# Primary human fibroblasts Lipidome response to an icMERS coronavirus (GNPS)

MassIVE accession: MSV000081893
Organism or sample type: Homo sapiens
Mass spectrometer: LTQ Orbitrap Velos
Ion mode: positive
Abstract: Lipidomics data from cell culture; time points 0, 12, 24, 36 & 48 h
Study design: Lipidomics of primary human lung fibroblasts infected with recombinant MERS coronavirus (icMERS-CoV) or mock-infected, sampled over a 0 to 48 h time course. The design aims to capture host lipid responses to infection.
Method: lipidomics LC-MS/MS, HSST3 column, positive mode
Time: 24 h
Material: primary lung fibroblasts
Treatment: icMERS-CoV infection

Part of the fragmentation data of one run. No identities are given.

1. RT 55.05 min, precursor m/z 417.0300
strong (>30%): 329.002 328.087 399.392
medium (5-30%): 327.035 398.328 400.320 347.144 401.069 329.943 207.223

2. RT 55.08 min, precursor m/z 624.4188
strong (>30%): 606.587 568.550 607.435
medium (5-30%): 369.166 295.125 589.657 221.150 566.748 567.557 522.470

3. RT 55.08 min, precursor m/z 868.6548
strong (>30%): 184.073 307.264
medium (5-30%): 262.082 246.088 207.999 666.214 233.068 309.274 741.982 786.990

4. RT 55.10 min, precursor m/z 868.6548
strong (>30%): 627.720 850.832 683.807 810.723 307.246 613.706 727.741 808.818 809.736
medium (5-30%): 612.677

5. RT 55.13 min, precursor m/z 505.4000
strong (>30%): 149.045 417.035 301.059 299.062 346.974 283.048
medium (5-30%): 167.056 361.026 281.051 151.041

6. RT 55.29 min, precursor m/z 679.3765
strong (>30%): 323.289 623.417 662.462 321.979 661.785
medium (5-30%): 567.374 305.307 661.034
weak (<5%): 324.198 511.406

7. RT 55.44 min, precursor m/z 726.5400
strong (>30%): 365.318 364.312 366.312 708.663 362.326
medium (5-30%): 707.661 363.336 361.328 667.587
weak (<5%): 666.658

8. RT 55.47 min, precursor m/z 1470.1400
strong (>30%): 735.671 734.698
medium (5-30%): 736.669 749.699 748.708 918.792
weak (<5%): 750.685 917.757 1410.373 1411.305

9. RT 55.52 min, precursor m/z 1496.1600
strong (>30%): 761.699 735.709 760.733 734.729
medium (5-30%): 762.682 736.696 775.734 749.731 748.719 774.717

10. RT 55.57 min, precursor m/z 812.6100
strong (>30%): 184.029
medium (5-30%): 185.010 627.630 186.013 605.703
weak (<5%): 725.669 207.948 753.603 714.739 769.731

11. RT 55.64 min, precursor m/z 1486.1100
strong (>30%): 761.708 760.748 762.713 750.776 768.703
medium (5-30%): 718.622 724.667 1456.445 735.730 758.732

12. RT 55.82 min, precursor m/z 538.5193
strong (>30%): 301.059 299.062 417.034 149.045 283.049 281.051
medium (5-30%): 300.063 346.974 167.056 264.268

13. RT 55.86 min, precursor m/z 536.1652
strong (>30%): 299.062 149.045 281.051 344.977
medium (5-30%): 167.056 415.037 359.029 221.084 225.043 223.064

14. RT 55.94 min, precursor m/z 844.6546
strong (>30%): 785.615 703.689 659.754 826.848 786.840
medium (5-30%): 589.676 184.117 588.541 812.818 661.651

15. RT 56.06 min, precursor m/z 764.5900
strong (>30%): 184.073 186.078 185.077
medium (5-30%): 187.081
weak (<5%): 125.000 188.081 127.004

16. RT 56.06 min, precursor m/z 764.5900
strong (>30%): 184.109 186.068 185.092 623.645
medium (5-30%): 378.319 379.361 579.734 380.389 746.679 187.047

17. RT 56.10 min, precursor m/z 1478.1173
strong (>30%): 760.673 761.745 718.666 719.688
medium (5-30%): 774.905 732.783 1420.430 944.810 943.814 775.761

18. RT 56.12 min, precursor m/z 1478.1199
strong (>30%): 760.694 718.719
medium (5-30%): 774.886 732.733 761.780 943.802 717.748 1419.465 744.757
weak (<5%): 692.665

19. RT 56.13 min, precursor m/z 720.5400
strong (>30%): 579.637 184.069
medium (5-30%): 578.673 577.678 184.983
weak (<5%): 580.570 702.859 186.059 647.606

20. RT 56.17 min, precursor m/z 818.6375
strong (>30%): 760.753 677.786 184.085
medium (5-30%): 759.781 633.807 552.598 800.829
weak (<5%): 775.801 801.785 774.763

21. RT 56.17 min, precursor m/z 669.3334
strong (>30%): 652.313 295.292
medium (5-30%): 340.043 277.273 651.081
weak (<5%): 295.963 650.183 179.136 151.153

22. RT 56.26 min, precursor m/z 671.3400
strong (>30%): 654.425 295.295
medium (5-30%): 653.619 297.331 296.295 342.035 341.012 340.138 652.419 277.346

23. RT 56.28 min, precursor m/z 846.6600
strong (>30%): 184.073 591.535
medium (5-30%): 310.282 158.117 282.251 309.279 281.248 146.982
weak (<5%): 95.086 663.533

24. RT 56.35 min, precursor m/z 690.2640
strong (>30%): 350.309 351.295 671.664 633.602 549.587 365.311 364.317 672.630 634.573 184.047

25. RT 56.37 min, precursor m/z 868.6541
strong (>30%): 683.705 613.734 850.818 810.827
medium (5-30%): 809.820 504.532 783.791 808.796 612.699 482.523

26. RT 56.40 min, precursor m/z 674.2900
strong (>30%): 674.290 311.258
medium (5-30%): 184.073
weak (<5%): 392.361 123.116 339.327 121.102 655.524 556.610 282.766

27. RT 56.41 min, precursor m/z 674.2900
strong (>30%): 655.731 656.716 364.368 657.470 556.589
medium (5-30%): 615.698 296.284 311.345 297.354 627.598

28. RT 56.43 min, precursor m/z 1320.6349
strong (>30%): 1303.283 1115.994 810.886 1095.969 649.359 1289.325 1226.153 1116.809 264.331 610.841

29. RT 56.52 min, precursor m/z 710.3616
strong (>30%): 264.269 184.073
medium (5-30%): 283.263 164.008 252.269 297.280 667.468 186.077 185.077 282.280

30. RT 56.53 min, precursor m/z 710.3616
strong (>30%): 530.622 667.635 692.714 264.298 691.634 653.594
medium (5-30%): 654.716 548.734 693.701 184.097

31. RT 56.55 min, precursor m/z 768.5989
strong (>30%): 184.074
medium (5-30%): 341.305 627.536 628.539 95.086 342.309 203.180
weak (<5%): 119.086 109.101 91.054

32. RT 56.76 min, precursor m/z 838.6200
strong (>30%): 184.029
medium (5-30%): 185.019 653.638 186.018
weak (<5%): 262.080 820.821 791.783 779.798 525.519 627.679

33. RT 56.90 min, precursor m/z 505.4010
strong (>30%): 487.587
medium (5-30%): 266.333 488.352 469.572 283.128 393.433 281.293 445.462
weak (<5%): 486.508 463.555

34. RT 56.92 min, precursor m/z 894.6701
strong (>30%): 639.707 763.793 876.989 836.796 709.665 638.891
medium (5-30%): 762.756 711.559 507.528 773.734

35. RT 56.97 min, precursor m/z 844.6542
strong (>30%): 786.720 826.836 659.786
medium (5-30%): 703.653 785.615 184.073 828.049 589.657 784.817 477.924

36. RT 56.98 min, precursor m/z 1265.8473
strong (>30%): 958.890 1248.324 957.935
medium (5-30%): 1125.103 1235.340 655.777 1104.327 1234.181 743.740 1130.572

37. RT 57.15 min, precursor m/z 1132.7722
strong (>30%): 1021.042 309.343 1115.153 831.027 1073.276 522.317 828.781 705.603 1087.406 846.944

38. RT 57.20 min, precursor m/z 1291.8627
strong (>30%): 1000.976 999.931 998.955
medium (5-30%): 997.821 1273.787
weak (<5%): 1104.159 1275.736 641.543 970.130 1088.969

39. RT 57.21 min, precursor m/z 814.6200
strong (>30%): 629.653 184.030
medium (5-30%): 184.999 755.591 185.991 771.557 796.788
weak (<5%): 628.852 716.724 673.626

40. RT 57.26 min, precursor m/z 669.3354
strong (>30%): 652.255 295.309
medium (5-30%): 340.057 650.759 277.325 613.606
weak (<5%): 652.967 482.515 283.261 649.953

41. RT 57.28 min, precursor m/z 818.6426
strong (>30%): 184.059 633.656 677.657
medium (5-30%): 759.732 775.562 800.745 550.430 760.721 758.880 563.781

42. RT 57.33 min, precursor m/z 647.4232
strong (>30%): 591.360 647.424 535.297
medium (5-30%): 479.234

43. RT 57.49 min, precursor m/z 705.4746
strong (>30%): 184.079 687.765 686.728
medium (5-30%): 647.634 365.302 366.371 649.576 645.676 364.362 185.051

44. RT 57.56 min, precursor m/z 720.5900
strong (>30%): 184.054
medium (5-30%): 579.667 184.984
weak (<5%): 479.396 578.672 647.573 702.777 186.057 478.409 482.460

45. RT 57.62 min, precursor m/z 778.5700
strong (>30%): 393.320 392.341 760.663 394.301 390.332 386.316
medium (5-30%): 387.318 385.326 389.384 759.727

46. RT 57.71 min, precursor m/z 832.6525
strong (>30%): 184.073
medium (5-30%): 146.982 246.089 649.515 125.000
weak (<5%): 341.304 299.063 221.084 285.010 627.536

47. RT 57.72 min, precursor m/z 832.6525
strong (>30%): 773.626
medium (5-30%): 649.662 355.121 184.071 691.684 577.491 789.617 814.817
weak (<5%): 246.059 774.612

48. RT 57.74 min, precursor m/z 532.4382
strong (>30%): 515.468 514.613
medium (5-30%): 474.572 332.304 263.173 516.181 346.324 458.707 476.573 322.314

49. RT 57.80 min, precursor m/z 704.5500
strong (>30%): 365.285 364.297 366.269 686.647
medium (5-30%): 340.338 341.316 339.304 563.639 391.309 392.369

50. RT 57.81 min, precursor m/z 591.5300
strong (>30%): 535.418
medium (5-30%): 573.674 265.284
weak (<5%): 536.141 251.252 544.764 253.293 574.534 517.717 321.333

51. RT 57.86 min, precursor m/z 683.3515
strong (>30%): 666.267 309.280
medium (5-30%): 340.007 664.931 291.273 627.613 552.797 537.615 584.627
weak (<5%): 626.572

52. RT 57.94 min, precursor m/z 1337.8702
strong (>30%): 1319.791 971.754 972.923 1320.537 761.825 981.887 1011.342 1280.044 786.594 1262.003

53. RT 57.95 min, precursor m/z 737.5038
strong (>30%): 368.352 184.073
medium (5-30%): 123.117 185.077 186.078 311.295 116.107 146.982
weak (<5%): 394.368 102.092

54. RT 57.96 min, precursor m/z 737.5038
strong (>30%): 368.377
medium (5-30%): 613.684 183.985 690.700 719.691 450.530 311.283
weak (<5%): 185.038 702.652 639.686

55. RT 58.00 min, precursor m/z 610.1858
strong (>30%): 355.071
medium (5-30%): 285.010 221.085 299.062 239.095 149.045 281.052 400.986 415.037 418.996

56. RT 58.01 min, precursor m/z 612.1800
strong (>30%): 357.068 355.070 356.071
medium (5-30%): 221.084 285.010 149.045 287.007 239.095 299.062 301.059

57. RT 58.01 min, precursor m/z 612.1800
strong (>30%): 357.110 355.145 356.137
medium (5-30%): 579.225 595.050 373.152 221.116
weak (<5%): 281.127 283.109 371.141

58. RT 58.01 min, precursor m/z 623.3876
strong (>30%): 511.262
medium (5-30%): 567.324 455.199
weak (<5%): 399.136 623.386

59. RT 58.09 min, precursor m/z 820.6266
strong (>30%): 184.085 679.691
medium (5-30%): 283.278 311.336 255.229
weak (<5%): 761.678 680.472 802.842 635.848 510.531

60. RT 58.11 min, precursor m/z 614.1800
strong (>30%): 357.068 359.065 358.068 287.007
medium (5-30%): 356.070 301.059 149.045 223.081 221.084 355.070

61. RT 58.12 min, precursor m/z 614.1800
strong (>30%): 357.150 359.158 358.142 356.182
medium (5-30%): 355.177 581.248 597.360 373.178 283.105
weak (<5%): 374.164

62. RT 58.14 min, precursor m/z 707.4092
strong (>30%): 351.362 690.476
medium (5-30%): 322.056 333.375 184.036 689.710
weak (<5%): 566.725 688.633 565.675 352.125

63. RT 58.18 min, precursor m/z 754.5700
strong (>30%): 393.345 392.388 394.316 736.685
medium (5-30%): 613.641 362.338 363.330 361.319 735.716
weak (<5%): 395.062

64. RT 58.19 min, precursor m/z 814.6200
strong (>30%): 184.042
medium (5-30%): 629.664 185.033 771.600 186.022 755.578
weak (<5%): 796.893 673.687 691.649 309.341

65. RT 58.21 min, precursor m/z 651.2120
strong (>30%): 632.772 633.697 595.571
medium (5-30%): 594.499 591.681 634.791 593.583 615.748 618.659 590.907

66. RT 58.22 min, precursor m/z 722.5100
strong (>30%): 184.056 663.529
medium (5-30%): 185.021 607.495
weak (<5%): 664.523 580.700 705.712 598.701 581.683 704.869

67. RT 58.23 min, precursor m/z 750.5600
strong (>30%): 184.074 707.501
medium (5-30%): 185.077 495.245 551.315 164.009 496.250 387.292 186.078 120.967

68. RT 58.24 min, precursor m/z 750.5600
strong (>30%): 707.638 663.564 364.297 390.370 392.358 732.621 184.076
medium (5-30%): 387.445 609.747 359.418

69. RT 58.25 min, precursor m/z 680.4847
strong (>30%): 663.583
medium (5-30%): 662.569 624.587
weak (<5%): 539.721 645.697 623.593 664.341 534.723 564.605 622.623

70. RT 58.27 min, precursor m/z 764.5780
strong (>30%): 184.073 102.128
medium (5-30%): 185.077 186.078
weak (<5%): 387.289 125.000 187.081

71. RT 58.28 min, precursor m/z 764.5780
strong (>30%): 378.292 184.030 387.317
medium (5-30%): 663.505 184.998 579.609 746.765 623.686 406.326 186.031

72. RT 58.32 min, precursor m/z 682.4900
strong (>30%): 665.569 664.616
medium (5-30%): 546.275 626.682 400.373 584.690 426.739 646.887 647.558 638.588

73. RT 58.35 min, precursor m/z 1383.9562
strong (>30%): 1021.985 809.728 1020.736 1183.962 1368.293
medium (5-30%): 1183.187 1214.797 685.069

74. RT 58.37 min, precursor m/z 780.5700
strong (>30%): 393.377 392.398 639.678 394.398 388.373 762.731
medium (5-30%): 389.380 387.379 390.356 391.462

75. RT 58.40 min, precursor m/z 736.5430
strong (>30%): 184.073 294.316 295.319
medium (5-30%): 185.077 551.331 607.390 495.265 186.078 296.323
weak (<5%): 663.442

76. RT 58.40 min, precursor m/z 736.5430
strong (>30%): 663.519
medium (5-30%): 184.016 295.321 294.316 184.990 607.527
weak (<5%): 296.352 664.427 719.117 719.843

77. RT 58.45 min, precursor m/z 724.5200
strong (>30%): 665.548 681.574 311.268 364.299
medium (5-30%): 664.550 706.619 663.875 184.052 361.298 386.359

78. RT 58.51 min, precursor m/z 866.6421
strong (>30%): 681.686 184.015 611.651 848.879
medium (5-30%): 185.090 204.060 806.837 506.453 849.907 807.931

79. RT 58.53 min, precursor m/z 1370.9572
strong (>30%): 786.782 358.214 787.796
medium (5-30%): 900.865 615.731 1064.276 836.113 1192.253 1315.224 1335.254

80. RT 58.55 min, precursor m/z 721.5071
strong (>30%): 184.160 580.762
medium (5-30%): 579.767
weak (<5%): 703.775 557.542 185.045 482.512 578.672 640.696 183.116

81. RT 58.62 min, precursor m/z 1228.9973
strong (>30%): 1211.144 1137.906 1076.396 1211.897 1141.421 789.970 973.069 1169.126 722.459 949.229

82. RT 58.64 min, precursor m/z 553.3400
strong (>30%): 497.366 496.416
medium (5-30%): 495.421
weak (<5%): 498.224 534.745 440.261

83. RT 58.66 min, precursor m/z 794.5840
strong (>30%): 653.778 184.080
medium (5-30%): 735.667 526.430
weak (<5%): 663.504 751.779 664.523 632.771 614.839 734.629

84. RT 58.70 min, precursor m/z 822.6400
strong (>30%): 184.018 681.686
medium (5-30%): 763.617 184.976
weak (<5%): 639.711 510.446 804.835 554.415

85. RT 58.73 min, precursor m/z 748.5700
strong (>30%): 607.686 184.048
medium (5-30%): 606.722 605.676 185.024
weak (<5%): 186.068 608.487 364.396 624.750

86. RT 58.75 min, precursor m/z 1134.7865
strong (>30%): 1117.200 852.825 1064.711 972.965 630.820 1029.333 892.649 1075.046 606.618 504.515

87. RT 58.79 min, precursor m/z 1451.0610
strong (>30%): 810.707 563.760 606.739 1399.311 607.714 747.719 1159.914 704.897 1419.196 528.642

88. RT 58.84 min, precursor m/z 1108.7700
strong (>30%): 1090.961 915.303 1077.082
medium (5-30%): 826.713 1048.827 844.811 1078.949 506.593 1083.381 978.061

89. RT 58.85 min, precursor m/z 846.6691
strong (>30%): 705.708 661.758 787.682 184.051 828.839 788.725 591.657
medium (5-30%): 786.762 829.799 283.224

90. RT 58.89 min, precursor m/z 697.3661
strong (>30%): 323.342 680.322
medium (5-30%): 340.056 305.363 678.904
weak (<5%): 566.708 324.120 681.007 209.236

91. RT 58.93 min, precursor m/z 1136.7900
strong (>30%): 498.574 502.323 1077.384 1036.913
medium (5-30%): 1094.274 623.527 1045.278 1090.233 1119.001 695.690

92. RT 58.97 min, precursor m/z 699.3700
strong (>30%): 682.531 323.295 325.351 324.359 681.638
medium (5-30%): 342.091 305.334 340.036 568.772 680.484

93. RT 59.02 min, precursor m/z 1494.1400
strong (>30%): 184.073 606.555 605.551 607.558
medium (5-30%): 185.077
weak (<5%): 109.101 125.000 1232.751 213.891 196.907

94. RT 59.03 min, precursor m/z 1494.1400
strong (>30%): 606.648 605.667 747.703 607.651 748.662 746.731
medium (5-30%): 746.080
weak (<5%): 749.300 732.575

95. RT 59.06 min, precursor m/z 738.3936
strong (>30%): 695.624 378.362 663.444 720.622 558.394
medium (5-30%): 482.471 361.348 236.286 665.521 400.324

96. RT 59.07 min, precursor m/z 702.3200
strong (>30%): 364.280
medium (5-30%): 339.310 684.671 392.319 390.332 584.675 683.760
weak (<5%): 685.635 585.750 645.638

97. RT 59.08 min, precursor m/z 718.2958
strong (>30%): 577.604 379.311 378.302 184.071 699.715
medium (5-30%): 340.305 339.293 700.678 380.308 392.437

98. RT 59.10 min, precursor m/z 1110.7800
strong (>30%): 1093.158 498.487 993.166 340.260 676.947 742.822 826.833 335.392 995.032 1051.071

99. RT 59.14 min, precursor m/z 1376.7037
strong (>30%): 1010.847 1173.015 1359.364 812.653
medium (5-30%): 790.825 810.820 1173.988 1344.070 1175.111 981.709

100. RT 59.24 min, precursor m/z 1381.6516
strong (>30%): 814.807 796.852 815.845 1014.984 797.715 876.604 875.775 1269.201 1260.113 584.819
